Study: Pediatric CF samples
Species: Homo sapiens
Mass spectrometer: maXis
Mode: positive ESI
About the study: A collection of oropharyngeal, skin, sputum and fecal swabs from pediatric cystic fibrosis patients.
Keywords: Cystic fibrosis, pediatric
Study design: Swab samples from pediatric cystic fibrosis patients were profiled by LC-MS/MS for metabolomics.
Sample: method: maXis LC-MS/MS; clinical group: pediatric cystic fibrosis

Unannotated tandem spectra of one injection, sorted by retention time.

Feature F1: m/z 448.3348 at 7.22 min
dominant: [111.0691 133.0834 149.0559 163.0756 166.0818 169.0490 177.1089 235.1666 239.0688 283.0969 293.1324 415.1867]
intermediate: [89.0564 109.0957 121.0782 175.0917 189.0986 195.0759 239.1087 283.1724 335.2931 400.2589]

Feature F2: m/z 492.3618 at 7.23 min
dominant: [89.0554 133.0815 177.1086]
intermediate: [114.1290 131.0670 134.0843 146.0886 166.0889 178.1129 221.1378 261.1092 265.1560 284.1817 333.1785 353.2154 377.2217 384.2328 397.2341 489.3311]
minor: [199.0937 415.2549 443.2827]

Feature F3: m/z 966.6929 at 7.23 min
dominant: [133.0807 177.1080 949.6722 966.6983]
intermediate: [89.0553 115.0673 117.0842 161.1144 183.2079 184.2061 221.1338 233.1792 239.1449 265.1649 271.2595 283.1540 315.2905 327.2046 459.7400 950.6656]
minor: [353.2163 519.2661]

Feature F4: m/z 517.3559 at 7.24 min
dominant: [89.0562 133.0818 134.0849 177.1095 283.1731 333.1866 515.3658]
intermediate: [113.1263 117.0885 144.0725 155.0923 175.0910 178.1109 188.0967 221.1333 239.1448 289.1645 333.1494 376.2020 377.2053 421.2344 514.8041]

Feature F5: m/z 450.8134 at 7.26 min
dominant: [89.0549 90.0613 95.0795 131.0657 133.0811 134.0835 166.0881 169.0434 177.1076 221.1350 241.2089 289.1581 399.2487 400.2527 431.2740 433.1902 437.2342 449.2980]
intermediate: [242.2116 275.1674 340.2103 415.1823]

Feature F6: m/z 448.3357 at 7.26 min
dominant: [89.0565 133.0816 146.0897 177.1081 221.1330 265.1631 283.0944 399.3042 417.2565 431.2724]
intermediate: [101.0551 113.1262 141.0650 163.0723 169.0449 199.1158 235.1673 283.1737 329.1843 413.2924 415.2834 433.1903]

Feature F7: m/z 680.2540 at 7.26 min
dominant: [337.1024 365.1338]
intermediate: [338.1053 366.1370]
minor: [367.1408]

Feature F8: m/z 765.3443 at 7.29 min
dominant: [365.1337 366.1374 423.1970]
intermediate: [424.1996]
minor: [243.0978 367.1372]

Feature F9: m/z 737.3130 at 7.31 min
dominant: [337.1015 423.1959 424.2017]
intermediate: [261.1074 337.2008 338.1062 365.1377 381.1280 425.2013 735.4682]
minor: [133.0849 179.0642 309.2683 339.1060 341.1998 355.2130 363.1918 371.2160 379.1463 381.1934 385.1750 393.1562]

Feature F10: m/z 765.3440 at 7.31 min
dominant: [365.1338 366.1378 423.1969]
intermediate: [337.1070 365.2615 367.1449 424.1979 471.1440 471.2703 763.4191 763.4565]
minor: [87.0400 149.0579 184.0711 219.1188 243.1007 363.2470 370.2269 425.1984 451.2936 761.4847 762.4442]

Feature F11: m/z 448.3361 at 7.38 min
dominant: [133.0818 177.1089]
intermediate: [85.0975 89.0542 117.0861 124.0784 149.0564 169.0453 175.0934 195.1187 221.1370 265.1643 289.1610 309.1894 333.1871 399.2698 419.2269 437.2304]
minor: [155.0934 327.1963 415.2590 428.7619]

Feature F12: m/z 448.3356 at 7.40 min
dominant: [89.0553 133.0831 177.1100 217.1195 333.1807]
intermediate: [89.0752 121.0990 124.0772 144.0622 149.0559 163.0730 178.1114 228.1719 283.0821 287.1440 303.1800 305.1860 375.2020 417.2633 421.2355 428.2634 445.3348]

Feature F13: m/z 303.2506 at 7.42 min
dominant: [95.0816 109.0955]
intermediate: [79.0483 81.0633 83.0800 89.0557 93.0653 96.0872 97.0599 99.0764 103.0701 107.0770 111.0796 111.1128 123.1096 173.1546 229.2120 229.2778 285.2407]
minor: [135.1082 209.1212 240.1285]

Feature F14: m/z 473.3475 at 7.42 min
dominant: [112.0237 217.1251 223.0445 322.2226 322.7259 359.2101 377.2148 473.3419]
intermediate: [89.0559 109.0982 133.0859 167.0170 174.0679 177.1076 211.2023 224.0470 226.1276 303.1793 323.2246 360.2060 471.1401 471.3449]

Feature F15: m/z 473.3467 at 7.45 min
dominant: [112.0237 133.0820 177.1079 217.1228 223.0453 251.0518 303.1799 322.2231 322.7280 359.2069 471.1386 471.3432]
intermediate: [123.1101 211.2001 218.1291 239.1473 261.1112 328.2220 333.1841 371.2108 377.2212 473.3412]

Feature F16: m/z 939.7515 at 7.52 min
dominant: [639.4851 640.4884]
intermediate: [341.2060 357.2281 375.2410 635.4549 636.4568 641.4760]
minor: [342.2077 371.2085 637.4572 642.4714]

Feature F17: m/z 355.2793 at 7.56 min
dominant: [355.2806]
intermediate: [93.0634 105.0445 105.0659 120.0889 146.0976 149.0579 159.1133 166.0734 171.1369 339.2186]
minor: [105.0276 128.9809 145.0475 181.1221 219.0364 223.1452 253.1306 254.1099 258.0972 321.2144 331.1364]

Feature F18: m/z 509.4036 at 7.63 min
dominant: [89.0544 112.0258 133.0837 230.1313 327.1978 329.1993]
intermediate: [85.0958 117.0999 125.0918 135.1089 167.0189 177.1077 183.2073 184.0709 209.0666 219.0012 246.1680 247.1745 293.1777 311.1862 348.2315 439.2503]

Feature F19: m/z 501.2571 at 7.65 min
dominant: [215.0421 445.1941 501.2552]
intermediate: [343.1254 345.1411 371.1196 389.1327 399.1907 401.2010 427.1828 446.1973]
minor: [158.9757 233.0530 271.0656 297.0493 315.0545 327.1320 344.1296 372.1247 400.1877 447.2048 499.3740]

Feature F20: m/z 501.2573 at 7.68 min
dominant: [215.0424 371.1153 401.2007 445.1947 501.2570]
intermediate: [177.1211 233.0506 261.1263 271.0757 315.0493 327.1256 335.2486 343.1314 345.1421 369.2291 389.1299 399.1863 427.1794 443.3303 444.3356 485.3397 499.3688]

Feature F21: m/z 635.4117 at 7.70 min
dominant: [325.1970 337.1025 633.4490 635.4130]
intermediate: [149.0559 338.1053]
minor: [89.0190 105.0314 144.0587 145.0803 150.0571 157.0954 162.0750 215.0725 217.1016 257.2055 290.1474 311.1871 454.3531 457.3699 563.3265 632.9509]

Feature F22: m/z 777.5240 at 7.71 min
dominant: [355.2797 445.2298 446.2340]
intermediate: [356.2838]
minor: [357.2841 389.1643 447.2419]

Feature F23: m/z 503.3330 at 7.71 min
dominant: [501.3384 503.3314]
intermediate: [275.1049 296.1913 443.3353 445.1947 459.2880 501.2478]
minor: [171.1024 177.0814 201.1073 212.9350 217.0382 225.0728 233.0622 274.1719 301.2033 319.1342 329.2005 360.2235 385.0994 486.3553]

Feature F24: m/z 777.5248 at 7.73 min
dominant: [355.2805 445.2300 446.2327]
intermediate: [356.2817]
minor: [180.9877 237.0488 389.1687 423.2509 424.2548 447.2376]

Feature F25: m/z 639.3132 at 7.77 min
dominant: [325.1964 337.1021]
intermediate: [326.1990 338.1070]
minor: [311.2508 327.2040 339.1083 636.4268]

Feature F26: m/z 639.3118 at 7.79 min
dominant: [325.1958 337.1025]
intermediate: [326.1983 338.1039]
minor: [133.0811 321.2391 322.2413 327.1986 339.1107 637.4092]

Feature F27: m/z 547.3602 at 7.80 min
dominant: [337.1027 545.3738 547.3594]
intermediate: [325.2088 338.1017 367.1927 413.2609 487.3509 529.3611]
minor: [101.0928 135.1121 142.9248 182.1306 232.1805 267.1761 280.1611 311.2580 343.1874 384.1786 388.2651 488.3668 503.3235]

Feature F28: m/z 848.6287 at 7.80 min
dominant: [133.0828 175.0913 177.1094 445.2315 446.2348 831.6003 848.6263]
intermediate: [89.0534 127.1452 179.1243 184.0714 285.2791 327.1999 329.2953 381.3405 441.2619 473.3108 503.2285 535.9702 649.3431 832.6015 833.6125]

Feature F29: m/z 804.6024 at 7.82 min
dominant: [133.0819 177.1099 184.0673 265.1640 329.2998 425.2639 787.5790 804.6031]
intermediate: [89.0542 134.0846 197.2238 221.1319 222.1387 241.2471 285.2743 307.2576 309.1847 330.3075 426.2651 445.2322 503.2315 591.3564]

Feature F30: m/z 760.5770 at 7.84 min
dominant: [184.0707 445.2288 446.2346 760.5718]
intermediate: [89.0546 133.0812 177.1075 221.1343 285.2724 335.1620 389.1745 402.2706 743.5541]
minor: [124.9964 131.0681 134.0848 185.0688 197.2263 377.2635 401.2608 447.2364 744.5607]

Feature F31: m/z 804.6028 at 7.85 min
dominant: [117.0863 133.0822 177.1065 184.0714 221.1325 285.2754 329.3035 377.2709 787.5800 804.6008]
intermediate: [89.0562 124.9964 197.2310 412.2043 425.2590 451.7731 453.2523 501.2512 503.2328 591.3414 788.5739 802.4376]

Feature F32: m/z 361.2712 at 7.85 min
dominant: [105.0287 163.0719]
intermediate: [91.0489 95.0763 103.0350 103.0496 105.0619 119.0799 133.1083 135.0436 135.0749 164.0756 177.2062 204.1356 231.1232 297.1649 299.2227]
minor: [79.0414 157.0787 209.0581 217.1954 317.1882]

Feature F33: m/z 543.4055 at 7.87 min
dominant: [133.0811 177.1099 235.1509 327.1963 366.2677 366.7692 367.2667 523.4163]
intermediate: [89.0543 104.0346 207.0684 209.1156 227.1304 235.1092 239.1477 328.2001 337.1011 395.2545 396.2648 397.2613 540.4481 541.3708]

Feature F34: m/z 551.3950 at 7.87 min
dominant: [149.0549 243.1380 261.1061 374.2569 374.7569]
intermediate: [130.9981 133.0821 163.0699 177.1060 197.1160 227.1215 262.1070 263.2312 311.2533 312.2650 337.2012 355.1487 355.2156 375.2602 393.2325 548.3721 549.3726]

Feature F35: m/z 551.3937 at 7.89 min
dominant: [133.0837 149.0584 163.0707 261.1118 311.2502 312.2579 371.2232 374.2574 374.7562 548.3705 549.3519]
intermediate: [89.0551 115.0726 177.1055 206.1232 262.1209 337.1113 337.2063 338.1060 373.7173 375.2593 393.2153]

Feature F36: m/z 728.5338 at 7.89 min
dominant: [377.2636]
intermediate: [374.2539 374.7596 378.2695]
minor: [133.0831 355.2805 373.7151]

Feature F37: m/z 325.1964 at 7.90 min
dominant: [186.2187]
intermediate: [184.2034 187.2237]
minor: [91.0519 98.9780 105.0656 169.9654 179.0814 181.0295 183.1162 187.0709 247.1319 252.0942 321.2250]

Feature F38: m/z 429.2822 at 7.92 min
dominant: [179.0669 207.0601]
intermediate: [109.0603 121.0586 123.1118 125.0582 127.0348 145.0987 151.0727 180.0684 197.0735 197.1302 225.0704]
minor: [93.0664 95.0915 110.0664 151.1005 161.0640 173.0926 177.1573 179.1747 427.3134]

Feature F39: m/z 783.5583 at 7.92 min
dominant: [355.2789 451.2630]
intermediate: [184.0690 356.2827 452.2669]
minor: [355.2128 357.2834]

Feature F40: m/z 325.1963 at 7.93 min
dominant: [186.2178]
intermediate: [184.2004 187.2212]
minor: [95.0809 107.0816 116.0259 142.0782 147.1097 160.9887 173.0645 233.1144 256.1285 256.2610 286.1882 310.3407 325.1977]

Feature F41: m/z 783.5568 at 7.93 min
dominant: [355.2798 356.2830 427.2774 451.2643]
intermediate: [184.0707 377.2626 428.2854 452.2661]
minor: [185.0729 357.2813 378.2657 393.2263 781.5179]

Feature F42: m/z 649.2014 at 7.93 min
dominant: [149.0561 337.1013 649.2021]
intermediate: [338.1045 365.1310]
minor: [105.0299 150.0593 163.0715 355.2790 527.1667 647.4189]

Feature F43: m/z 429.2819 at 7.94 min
dominant: [179.0665 207.0619]
intermediate: [125.0530 127.0344 131.0791 133.0618 133.0998 135.1131 147.1095 149.1247 151.0714 161.0610 179.0982 180.0717 197.0789 201.1617 217.0838 311.2841 337.2039 355.2120 385.3965 427.2983]

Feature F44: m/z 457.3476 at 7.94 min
dominant: [457.3479]
intermediate: [207.1682 215.1425 229.1558]
minor: [95.0820 107.0782 109.0968 119.0810 123.1096 135.1135 144.0973 159.0765 189.1621 190.1614 207.0606 208.1748 230.1610 233.1524 239.1692 243.1739 438.3415 441.3158]

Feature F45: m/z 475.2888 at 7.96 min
dominant: [123.0033 141.0138 159.0257 169.0100 187.0208]
intermediate: [113.0192 160.0270 188.0244 197.0035 215.0132 243.0831]
minor: [115.0358 125.0212 136.0817 143.0276 151.0030 160.9893 170.0145 197.0766 225.0759 271.0766 472.3339]

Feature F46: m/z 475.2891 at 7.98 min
dominant: [123.0037 141.0141 159.0241 169.0092 187.0206 197.0073]
intermediate: [113.0183 125.0173 142.0233 143.0288 151.0001 160.0276 197.0796 215.0171 271.0812]
minor: [77.0404 93.0653 159.0603 163.0794 177.0519 237.1583 363.3087]

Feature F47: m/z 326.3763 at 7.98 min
dominant: [186.2197 326.3747]
intermediate: [184.2025 187.2207]
minor: [77.0726 91.0533 95.0112 105.0296 115.0195 119.0172 121.0576 123.0765 128.0606 133.0639 161.0222 193.1536 204.0688 217.0475 269.1624 309.2799 319.1909 321.1109]

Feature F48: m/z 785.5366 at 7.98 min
dominant: [184.0699 497.2708 498.2748]
intermediate: [311.2564 499.2729]
minor: [355.2791]

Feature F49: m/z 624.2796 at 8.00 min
dominant: [105.0291 163.0714 311.2536 337.1006]
intermediate: [133.0817 164.0764 325.1933 338.1037 339.1038 411.3603]
minor: [89.0538 149.0282 169.0247 177.1218 257.0793 312.2524 393.3500 427.3525 429.3808 430.3691 569.3030 622.3707]

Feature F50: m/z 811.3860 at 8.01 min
dominant: [184.0708 497.2694 498.2792]
intermediate: [407.1964 499.2629]
minor: [91.0487 133.0785 134.0835 157.0958 163.1085 185.0716 289.2548 295.2300 334.2777 337.1010 411.3757 471.2658 473.3098 497.1482 497.3348 808.6073 809.5543]

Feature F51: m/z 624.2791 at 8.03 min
dominant: [105.0296 163.0715 337.1027]
intermediate: [106.0308 164.0745 311.2517 325.1944]
minor: [124.9972 207.0602 221.1126 338.1027 367.2198 393.3502 411.3586 427.3585]

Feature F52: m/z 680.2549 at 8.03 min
dominant: [337.1025 365.1340]
intermediate: [338.1060 366.1371 677.4767 678.4856]
minor: [367.1400]

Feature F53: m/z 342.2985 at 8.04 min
dominant: [86.0906 105.0300 163.0737]
intermediate: [93.0663 95.0916 105.0635 107.0790 109.0585 132.0999 135.1127 161.1276 197.1260 297.1382 322.1755]
minor: [97.0954 103.1024 118.9931 126.0687 223.1363 295.1412]

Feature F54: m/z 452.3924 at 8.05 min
dominant: [89.0536 119.0760 133.0808 134.0870 140.0638 143.0819 147.0868 147.1114 177.1203 192.1313 219.1678 239.1514 251.1223 274.2528 283.1986 317.1761 341.2948 352.2175 363.2950 432.0485 435.3712 449.2953]

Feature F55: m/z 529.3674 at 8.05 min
dominant: [529.3686]
intermediate: [399.2908]
minor: [89.0553 131.0802 133.0827 137.0556 142.0460 147.0779 200.0667 203.0735 209.0404 253.0728 254.1291 317.1797 319.1880 329.2061 349.1907 397.2640 400.2814 471.3367 495.3061 526.3505]

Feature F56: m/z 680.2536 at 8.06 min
dominant: [337.1027 365.1328 366.1391]
intermediate: [338.1057 677.4805 678.4855]
minor: [367.1370]

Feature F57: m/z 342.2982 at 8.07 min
dominant: [105.0280 163.0716]
intermediate: [77.0220 86.0930 95.0812 104.9946 106.0350 120.0772 161.0836 239.1324]
minor: [82.0669 91.0468 105.0660 132.0984 149.0091 161.0613 164.0798 179.0342 195.0987 233.0680 251.2309 291.2047]

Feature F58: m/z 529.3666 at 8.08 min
dominant: [529.3677]
intermediate: [319.2168 399.2836]
minor: [113.0740 114.0881 159.0936 164.0976 165.0855 169.1104 177.1084 189.1050 231.1060 233.0758 233.1130 235.0945 261.2158 301.2032 455.3539 456.3549 457.3238 483.3529 527.3962]

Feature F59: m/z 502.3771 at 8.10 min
dominant: [499.3740 502.3759]
intermediate: [500.3766]
minor: [139.0721 145.0655 149.1303 215.0933 227.1090 257.1036 261.0924 261.1286 277.1417 293.2177 339.1966 355.2575 382.3417 401.2025 413.2782 423.3099 439.3612 467.3466 485.3345]

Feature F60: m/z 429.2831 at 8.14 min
dominant: [125.0945 151.0717 179.0678 197.0780 207.0620 225.0719]
intermediate: [107.0470 107.0805 125.0541 127.0348 135.0773 152.0766 153.0888 161.0563 165.0509 180.0716 207.1360 226.0774 253.1441 311.2896 339.2856 427.2958]
